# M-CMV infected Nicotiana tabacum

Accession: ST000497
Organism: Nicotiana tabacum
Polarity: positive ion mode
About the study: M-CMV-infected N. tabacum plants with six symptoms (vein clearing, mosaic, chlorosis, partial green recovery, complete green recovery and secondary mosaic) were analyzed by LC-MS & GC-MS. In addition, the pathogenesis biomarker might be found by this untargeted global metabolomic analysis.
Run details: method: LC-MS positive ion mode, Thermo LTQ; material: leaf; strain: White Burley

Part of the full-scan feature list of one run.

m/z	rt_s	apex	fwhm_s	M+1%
219.9	34	2.8e5	4	-
232.8	34	2.5e5	4	-
250.2	34	2.4e5	5	-
135.0	34	2.1e5	4	-
234.1	34	1.9e5	5	-
246.9	34	1.3e5	4	-
142.9	34	1.2e5	4	-
170.9	34	1.1e5	4	-
106.0	34	1.1e5	4	-
248.0	34	1.1e5	3	-
212.6	34	9.2e4	4	-
178.1	34	7.6e4	4	-
180.8	34	9.4e5	4	-
184.7	34	5.6e5	5	-
107.0	34	1.1e5	5	-
363.0	34	8.1e4	3	-
186.8	37	9.1e4	3	-
320.9	37	1.6e5	2	22
84.9	37	1.5e5	5	-
112.0	37	1.2e5	5	-
404.8	37	1.1e5	2	-
488.7	37	1.0e5	2	32
420.9	37	1.0e5	2	-
337.0	37	8.6e4	2	-
504.7	38	9.0e4	2	-
168.8	38	1.4e6	2	-
206.9	38	1.0e6	2	3
290.9	38	9.4e5	2	-
374.7	38	4.6e5	2	-
542.7	38	4.2e5	2	16
458.7	38	3.3e5	2	-
544.7	38	2.5e5	2	12
460.8	38	2.2e5	2	9
376.9	38	1.8e5	2	-
626.6	38	1.5e5	2	-
628.8	38	1.2e5	2	-
710.5	38	9.2e4	2	-
796.5	38	8.7e4	2	-
546.8	38	8.3e4	2	-
209.0	38	4.8e5	1	8
